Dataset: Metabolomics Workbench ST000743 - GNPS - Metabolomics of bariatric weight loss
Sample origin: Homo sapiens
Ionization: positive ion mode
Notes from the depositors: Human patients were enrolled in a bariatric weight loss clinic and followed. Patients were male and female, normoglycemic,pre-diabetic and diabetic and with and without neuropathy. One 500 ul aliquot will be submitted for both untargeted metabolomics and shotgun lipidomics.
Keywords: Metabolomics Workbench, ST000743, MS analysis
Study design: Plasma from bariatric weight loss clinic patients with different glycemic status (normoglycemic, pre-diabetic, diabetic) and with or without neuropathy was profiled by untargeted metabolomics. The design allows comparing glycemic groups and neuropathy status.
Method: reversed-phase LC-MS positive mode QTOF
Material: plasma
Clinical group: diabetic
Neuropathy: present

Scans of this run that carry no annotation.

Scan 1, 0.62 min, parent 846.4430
```
415.2111|100
432.2379|52
846.4419|22
119.0855|12
281.1387|10
135.0801|4
397.2004|3
295.1174|3
```

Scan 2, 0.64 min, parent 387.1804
```
387.1855|100
105.0700|54
331.1305|34
175.0153|11
121.0640|11
267.1203|7
275.0695|4
281.1015|3
147.0654|2
119.0493|2
231.0758|2
369.1720|2
93.0720|2
369.1991|1
79.0544|1
219.1386|1
83.0511|1
```

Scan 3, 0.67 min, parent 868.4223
```
453.1666|100
454.1711|98
```

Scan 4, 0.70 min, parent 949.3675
```
453.1682|100
949.3774|36
535.1693|35
889.3568|21
475.1490|7
867.3739|5
437.1965|2
```

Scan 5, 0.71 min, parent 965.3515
```
453.1667|100
551.1443|37
965.3455|35
905.3281|22
491.1247|13
867.3786|10
```

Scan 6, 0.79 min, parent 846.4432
```
415.2117|100
432.2381|29
846.4443|17
119.0855|9
281.1382|7
135.0800|3
```

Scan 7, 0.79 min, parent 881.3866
```
467.1831|100
453.1673|29
881.3874|27
```

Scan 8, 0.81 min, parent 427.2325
```
427.2362|100
59.0623|24
391.3217|1
409.3264|1
410.3332|1
410.2583|1
392.3058|1
409.2711|1
392.2834|1
230.2494|1
284.1899|1
374.2730|1
```

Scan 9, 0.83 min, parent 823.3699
```
437.1939|100
823.3779|76
409.1660|42
453.1681|15
455.1688|14
454.1710|8
438.2029|4
407.1846|3
408.1874|3
439.2034|3
```

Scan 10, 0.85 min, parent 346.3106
```
346.3109|100
302.0304|17
284.0231|12
133.0650|10
214.0509|7
212.2371|6
258.0424|6
329.0079|4
115.1235|4
328.0056|4
194.0251|4
196.0409|4
242.0101|4
240.0293|3
286.0020|3
211.2057|2
329.2393|2
300.0125|2
```

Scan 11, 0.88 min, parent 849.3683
```
435.1591|100
849.3717|30
453.1661|20
437.1929|17
417.2189|5
416.2161|4
415.2113|3
418.2231|2
```

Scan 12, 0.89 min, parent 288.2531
```
288.2564|100
191.1797|58
135.1162|54
153.1282|35
253.2166|25
209.1903|20
95.0862|18
271.2299|15
109.1011|14
121.1010|11
107.0860|11
125.0958|9
151.1443|8
106.0872|8
235.2074|7
119.0833|7
227.1997|6
97.0667|6
```

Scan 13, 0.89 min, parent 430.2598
```
413.1972|100
133.0644|57
88.1129|57
279.1223|49
263.1281|25
395.1876|12
115.0754|11
370.1941|9
119.0870|8
251.1271|6
314.1207|5
395.2973|5
133.1008|5
120.0875|4
151.0740|3
413.3244|3
134.1046|3
135.0840|3
```

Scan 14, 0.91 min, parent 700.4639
```
700.4683|100
304.2995|42
691.9581|7
422.1860|4
291.2294|2
133.0860|2
421.1995|2
89.0613|2
247.2069|1
405.1559|1
640.1584|1
698.2548|1
683.3571|1
175.0981|1
374.7596|1
421.2310|1
698.2114|1
```

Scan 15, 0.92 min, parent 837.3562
```
453.1662|100
423.1565|54
837.3653|28
495.2177|15
437.1973|3
```

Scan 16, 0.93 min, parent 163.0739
```
105.0341|100
163.0752|96
77.0391|60
51.0255|6
91.0532|3
120.0821|3
104.9889|3
```

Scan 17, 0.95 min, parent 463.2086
```
463.2134|100
381.1081|17
59.0631|12
365.1433|8
445.3391|4
422.1700|3
399.3276|2
257.0360|2
427.3209|2
409.3205|1
403.1361|1
446.1206|1
403.2665|1
335.1021|1
119.0855|1
427.3381|1
422.1973|1
403.2055|1
```

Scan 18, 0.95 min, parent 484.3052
```
484.3050|100
88.1126|35
431.3548|20
467.3722|18
449.3611|13
403.3571|12
413.3440|10
389.3433|3
327.1996|2
331.2725|1
277.2138|1
395.3215|1
317.2412|1
315.2472|1
385.3368|1
100.1119|1
119.0859|1
482.7464|1
```

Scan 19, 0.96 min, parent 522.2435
```
449.1509|100
393.0865|36
522.2457|36
505.2213|32
337.0249|8
385.1681|4
260.9955|4
105.0692|4
265.1075|4
466.1736|3
119.0494|2
```

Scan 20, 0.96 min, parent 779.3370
```
437.1957|100
365.1372|61
779.3425|28
437.1477|8
381.1106|8
381.1273|5
453.1686|5
436.1543|4
409.1877|3
435.8107|2
```

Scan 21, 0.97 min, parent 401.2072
```
401.2071|100
59.0621|65
88.1132|21
384.1845|9
234.1228|8
89.1156|8
188.1155|6
133.0642|5
233.1160|5
134.0679|5
384.2260|3
187.1103|3
366.3048|3
120.0876|3
341.0910|3
338.1730|3
300.1581|3
384.2939|2
```

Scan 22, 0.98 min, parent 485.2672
```
88.1117|100
71.0615|97
432.3528|94
404.3640|87
468.3748|75
414.3446|73
450.3694|66
89.1159|42
59.0622|38
449.3590|28
403.3635|24
431.3469|22
467.3815|22
413.3459|20
450.3479|18
328.2032|15
327.2038|14
135.1226|13
```

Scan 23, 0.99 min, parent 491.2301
```
491.2330|100
59.0624|14
473.3610|5
432.2149|2
455.3607|1
474.3530|1
437.3367|1
489.6641|1
414.2265|1
371.2078|1
455.3390|1
377.2570|1
427.3416|1
423.1707|1
409.1605|1
473.3871|1
387.2426|1
286.2480|1
```

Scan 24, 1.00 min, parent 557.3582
```
557.3599|100
522.4276|6
101.1079|5
143.1160|4
497.2060|3
497.1771|3
496.9652|3
522.4083|3
539.4355|2
456.2827|2
59.0630|2
278.9585|1
504.4029|1
327.2018|1
458.2667|1
101.0694|1
437.1938|1
239.1549|1
```

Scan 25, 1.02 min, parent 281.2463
```
151.0267|100
150.0263|70
149.0239|55
281.2501|22
207.0894|18
133.0645|9
206.0902|8
263.2340|5
135.0804|5
107.0862|4
245.2278|4
121.0309|4
163.1429|3
123.0330|3
57.0714|3
122.0302|2
249.1802|2
95.0882|2
```

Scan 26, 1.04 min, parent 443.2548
```
389.3437|100
59.0626|58
263.1265|33
147.1184|28
407.3575|27
59.0707|20
301.1356|18
425.3791|18
119.0836|16
338.9971|16
408.2480|14
408.3763|14
406.9600|14
383.1767|13
425.3486|12
425.3669|11
399.1859|10
382.9508|10
```

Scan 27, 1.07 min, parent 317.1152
```
317.1141|100
282.2495|23
300.2620|13
264.2392|4
281.2501|3
256.9621|2
246.2296|2
254.2535|1
196.9481|1
148.1195|1
141.1258|1
83.0859|1
268.2102|1
109.1017|1
71.0867|1
142.1263|1
204.1833|1
299.2699|1
```

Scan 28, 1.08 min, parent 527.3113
```
527.3141|100
492.3701|12
386.2813|10
71.0631|9
249.1824|6
474.3655|6
129.1041|5
59.0640|5
250.1988|5
467.1498|4
456.3408|4
510.3350|3
492.3393|3
492.3979|3
474.3793|3
466.9927|3
330.2377|2
232.1844|2
```

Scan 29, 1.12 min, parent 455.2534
```
455.2530|100
59.0624|38
419.3500|4
395.1670|3
401.3369|2
438.3707|1
397.2050|1
438.4393|1
438.3388|1
419.3657|1
119.0826|1
88.1112|1
```

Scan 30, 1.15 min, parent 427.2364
```
427.2398|100
59.0624|12
119.0812|3
374.2703|2
325.1887|2
391.2961|2
409.3386|2
105.0272|1
149.0209|1
262.9703|1
88.1101|1
410.2058|1
395.1866|1
391.3185|1
391.2487|1
161.1277|1
89.1172|1
133.0594|1
```

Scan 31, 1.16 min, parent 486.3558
```
486.3524|100
88.1124|37
433.3638|11
415.3633|8
451.3735|8
399.2517|4
469.3836|4
405.3631|2
299.1711|2
391.3634|2
397.3505|2
71.0593|2
469.3544|2
423.3903|1
484.7900|1
451.3388|1
133.0651|1
405.3885|1
```

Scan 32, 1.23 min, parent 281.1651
```
151.0274|100
150.0252|88
149.0226|59
281.1664|38
207.0904|22
206.0907|9
122.0318|6
121.0294|5
205.0849|5
263.2386|4
123.0343|4
135.0812|3
189.1610|2
57.0724|2
93.0351|2
202.0484|2
```

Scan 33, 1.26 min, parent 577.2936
```
577.2911|100
59.0624|9
560.4093|9
559.3837|7
517.2947|4
559.4780|3
517.2241|3
414.3150|3
299.2012|2
281.1543|2
519.3351|1
480.1859|1
135.0756|1
```

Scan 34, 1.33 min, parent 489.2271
```
489.2282|100
59.0620|22
472.2769|12
416.2204|4
471.3637|3
119.0863|3
416.2056|2
392.3697|2
472.3547|2
295.1119|2
436.3212|2
135.0776|2
120.0874|1
249.1142|1
487.6634|1
471.2779|1
454.4079|1
281.1396|1
```

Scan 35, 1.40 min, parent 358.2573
```
309.2069|100
341.0932|79
281.2120|55
317.1785|45
256.9646|44
253.1440|31
341.2663|21
193.1234|17
309.2406|13
165.0530|13
221.1223|12
221.1102|11
323.2577|11
291.2325|11
175.1127|9
249.1875|9
305.2867|9
145.1023|8
```

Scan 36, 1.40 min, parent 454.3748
```
454.3723|100
437.3456|48
283.1742|40
133.0830|8
89.0588|8
418.3800|5
243.2364|5
419.3320|5
413.2637|4
177.1083|4
195.1217|3
265.1734|2
221.1373|2
437.2039|2
437.2393|2
401.3099|2
293.2171|1
85.1012|1
```

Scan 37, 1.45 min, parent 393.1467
```
393.1465|100
333.1885|25
357.2813|20
149.0246|18
358.2689|6
150.0246|5
358.2945|4
292.2227|4
281.1702|4
119.0885|4
59.0653|4
375.3379|4
335.1190|3
167.0308|2
357.2475|2
115.0879|2
287.8935|2
251.1936|2
```

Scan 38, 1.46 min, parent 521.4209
```
184.0728|100
521.4147|87
503.3371|53
503.4090|34
185.0760|30
104.1083|21
519.6906|11
391.3564|8
467.3870|7
105.1094|6
86.0973|5
444.2571|5
461.1861|4
```

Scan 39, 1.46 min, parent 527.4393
```
527.4431|100
59.0621|21
219.1719|5
509.2886|3
386.2673|3
386.2917|3
301.1466|2
113.0959|2
426.1531|2
163.1116|2
495.3057|1
267.2025|1
468.2781|1
```

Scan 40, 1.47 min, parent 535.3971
```
535.3987|100
476.2293|37
339.2525|12
475.2313|7
162.9543|6
475.1816|5
475.1507|4
517.3886|4
517.3643|3
475.2106|3
255.1558|2
453.1719|2
301.1411|2
533.5802|2
518.3828|2
518.2645|1
518.4036|1
163.9595|1
```

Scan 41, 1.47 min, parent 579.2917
```
301.1415|100
579.2927|23
521.3519|5
519.3190|3
```

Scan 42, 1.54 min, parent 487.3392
```
470.3930|100
487.3382|64
434.3677|55
416.3596|41
452.3903|16
452.3652|10
368.3560|9
398.3507|8
406.3851|6
469.3920|6
321.2425|6
245.1466|5
59.0611|5
350.3602|4
388.3628|4
291.2360|4
410.3687|4
392.3643|4
```

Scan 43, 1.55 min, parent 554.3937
```
496.3397|100
554.3927|15
184.0725|14
478.3283|8
104.1070|2
```

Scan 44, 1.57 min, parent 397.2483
```
397.2504|100
59.0617|58
277.2021|14
361.3060|9
296.1863|8
337.2321|7
119.0860|7
263.1266|7
107.0847|7
271.1662|7
388.7881|7
133.0650|6
362.2429|5
249.0553|4
379.3024|4
133.0717|4
207.0998|4
135.0840|3
```

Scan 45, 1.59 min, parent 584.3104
```
584.3130|100
525.2426|15
497.3473|14
496.3386|3
421.2355|3
104.1078|3
549.4644|2
531.4349|2
549.4319|2
566.3943|1
184.0735|1
479.3243|1
582.4461|1
567.4659|1
524.3079|1
459.2450|1
567.3884|1
524.3525|1
```

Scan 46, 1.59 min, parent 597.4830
```
597.4770|100
496.3466|23
59.0620|8
319.1185|4
535.3004|3
319.2241|3
184.0709|3
537.2937|3
518.3188|2
319.1348|2
319.2509|2
104.1098|2
334.1664|1
478.3236|1
318.1158|1
219.1767|1
301.1349|1
317.1155|1
```

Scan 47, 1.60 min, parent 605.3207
```
547.3613|100
605.3204|71
546.3596|12
184.0723|8
588.4120|6
59.0626|3
```

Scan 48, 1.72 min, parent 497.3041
```
184.0728|100
479.3323|59
185.0759|31
104.1067|23
105.1103|9
314.2777|7
124.9996|6
495.7644|5
86.0972|4
420.2556|3
258.1106|3
```

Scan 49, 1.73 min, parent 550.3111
```
550.3116|100
533.2905|78
119.0849|29
237.1620|17
309.1328|11
413.1979|7
133.0656|5
184.0718|4
297.1306|4
279.1247|4
235.1496|3
491.2354|3
135.0812|3
175.0577|2
277.1836|2
59.0615|2
```

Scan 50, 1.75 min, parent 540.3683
```
540.3682|100
505.4341|25
523.4370|14
184.0728|13
504.4213|9
522.4308|9
487.4179|7
469.4037|6
522.3514|5
468.3965|4
439.1738|3
499.2082|3
437.1962|2
505.3704|2
451.3911|2
225.1839|2
499.1847|2
393.3016|2
```

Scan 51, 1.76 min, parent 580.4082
```
522.3564|100
580.4094|29
184.0730|11
301.1405|7
504.3449|6
302.1463|5
104.1064|2
```

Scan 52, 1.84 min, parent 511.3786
```
184.0732|100
185.0766|28
493.3493|14
124.9996|3
104.1079|3
```

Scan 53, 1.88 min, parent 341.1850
```
341.1837|100
281.2504|4
323.2975|4
59.0613|3
229.0210|3
309.2321|2
229.0516|2
182.0787|2
281.2327|2
277.2838|2
247.0548|2
102.0958|2
183.0991|2
281.1788|1
151.1184|1
```

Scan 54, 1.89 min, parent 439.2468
```
319.1947|100
439.2475|86
379.2180|21
135.0805|7
207.1017|5
263.1272|5
159.1159|4
422.3687|4
161.1313|3
320.1974|3
107.0843|3
133.0661|3
119.0844|2
394.3699|2
337.2002|2
```

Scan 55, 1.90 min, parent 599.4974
```
319.1946|100
599.4965|94
59.0624|12
470.2327|4
512.3574|3
526.2864|2
219.1740|2
337.2059|2
510.3425|2
```

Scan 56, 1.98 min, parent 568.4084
```
510.3555|100
568.4092|15
184.0729|11
492.3459|8
104.1064|2
```

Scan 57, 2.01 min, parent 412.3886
```
412.3898|100
59.0625|38
376.3352|6
395.3598|3
394.3571|2
395.3054|2
377.3080|2
133.0695|2
394.3249|1
394.3445|1
134.0692|1
359.2846|1
100.1088|1
352.3333|1
121.0986|1
395.3164|1
303.2338|1
139.0741|1
```

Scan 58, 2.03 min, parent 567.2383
```
567.2410|100
59.0618|11
509.3864|5
549.4421|2
531.4407|2
507.3341|1
526.2329|1
377.3436|1
532.4332|1
496.4286|1
526.2654|1
549.4720|1
532.3615|1
525.2196|1
513.4316|1
507.2729|1
474.2638|1
```

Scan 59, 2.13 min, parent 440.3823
```
440.3844|100
423.3582|39
240.1526|35
241.1536|31
239.1492|19
133.0860|8
405.3405|8
89.0602|7
134.0905|6
387.3250|5
135.0919|3
279.2241|3
179.1178|3
339.2442|3
405.3156|2
178.1126|2
422.3585|2
195.1249|2
```

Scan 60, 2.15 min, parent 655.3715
```
655.3647|100
125.1068|56
535.4547|21
595.5383|11
595.3221|9
167.1561|9
301.2061|7
602.3681|7
301.1460|7
301.1320|7
279.2234|6
638.2997|6
595.2754|5
59.0635|4
619.4263|4
579.5215|3
554.2687|3
124.0903|3
```

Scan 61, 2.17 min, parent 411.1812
```
411.1812|100
310.1691|53
133.0634|48
351.2429|11
351.2251|9
308.1508|8
370.1865|8
393.3307|6
180.1734|5
296.1834|5
370.2245|4
261.1191|4
394.3783|3
394.3503|3
393.1607|3
369.1234|3
351.1706|3
351.2057|3
```

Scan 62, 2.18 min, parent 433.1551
```
433.1544|100
377.0913|33
321.0293|14
335.1801|5
416.2153|4
279.1132|4
244.9971|4
147.0197|3
147.1158|3
223.0493|3
271.2065|2
215.1417|2
119.0858|1
175.0166|1
57.0713|1
241.0659|1
415.3513|1
159.0790|1
```

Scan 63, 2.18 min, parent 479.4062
```
479.4046|100
59.0624|10
299.1920|8
359.2115|7
377.1943|4
461.3680|4
378.1914|4
378.2238|3
438.2043|3
444.3460|2
419.2361|1
345.2009|1
477.8054|1
421.2832|1
102.1292|1
135.1170|1
88.1150|1
```

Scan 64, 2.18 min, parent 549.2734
```
532.2773|100
119.0855|32
398.2055|13
120.0886|13
263.1279|9
489.2152|8
264.1306|8
133.0642|7
412.1839|7
397.2000|6
377.0886|5
531.2724|4
307.1173|3
308.1232|3
134.0676|3
411.1800|3
433.1575|2
```

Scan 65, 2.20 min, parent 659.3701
```
659.3691|100
129.1014|55
599.2949|23
599.4418|11
87.0559|10
460.2878|7
599.3605|6
557.4495|5
129.1369|5
641.4335|4
623.1951|4
618.4229|4
577.4296|3
437.1915|2
171.1261|2
170.1287|2
128.1214|2
381.2994|1
```

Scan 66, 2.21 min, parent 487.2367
```
487.2373|100
235.1093|21
281.0700|16
217.0988|10
151.0509|4
431.1737|2
444.2612|1
149.0361|1
434.3753|1
452.3900|1
485.6813|1
197.0120|1
469.2236|1
470.3979|1
135.1137|1
```

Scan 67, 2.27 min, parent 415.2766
```
295.1950|100
355.2178|26
415.2807|12
119.0842|7
313.2042|5
```

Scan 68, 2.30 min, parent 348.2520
```
348.2520|100
331.2895|21
235.1534|18
313.2768|17
331.1557|13
331.1428|12
220.1283|11
113.0591|11
331.2361|11
313.1376|7
330.9969|6
288.1477|4
181.1590|4
331.0160|4
253.0046|4
223.1383|4
176.9864|3
299.2704|3
```

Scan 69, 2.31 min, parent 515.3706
```
515.3731|100
265.1774|19
273.1829|12
247.1676|12
291.1893|5
462.4097|4
480.4147|4
411.1680|3
237.1151|2
59.0620|2
291.2072|1
453.1929|1
395.2270|1
498.4402|1
263.1530|1
455.1646|1
434.4048|1
411.1838|1
```

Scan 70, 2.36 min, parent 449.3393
```
59.0620|100
431.3535|83
413.3499|29
432.3523|28
389.3395|23
403.3481|12
189.1646|11
301.1634|10
391.3867|8
```

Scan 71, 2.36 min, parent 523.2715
```
523.2746|100
505.4338|12
59.0626|10
403.2173|6
469.4030|6
487.4068|4
463.2394|3
393.2922|2
331.1574|2
505.4084|2
265.2120|1
184.0683|1
506.3548|1
470.3874|1
319.2626|1
463.3002|1
463.3169|1
459.4363|1
```

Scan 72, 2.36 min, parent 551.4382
```
534.2946|100
533.4575|23
119.0841|13
184.0780|11
120.0897|11
533.2860|11
551.4462|9
414.2010|8
133.0650|6
59.0638|6
136.0778|6
238.1658|5
521.2632|5
279.1178|4
311.1564|4
533.4017|4
515.4476|3
185.0793|3
```

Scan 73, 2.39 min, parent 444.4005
```
391.3554|100
444.4031|20
403.2134|12
427.3758|9
409.3752|7
307.2637|5
427.3495|5
335.3006|5
59.0627|4
325.2029|4
324.2148|4
395.3279|4
373.3610|3
185.1193|2
426.3217|2
179.1423|2
```

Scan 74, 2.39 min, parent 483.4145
```
483.4164|100
240.2318|83
342.3077|47
465.3195|12
332.1451|8
466.3842|7
341.3085|7
236.1484|6
466.2134|6
331.1434|6
226.1776|5
423.2150|4
284.1780|4
221.1270|4
208.1718|4
423.2934|4
466.4119|3
321.1940|3
```
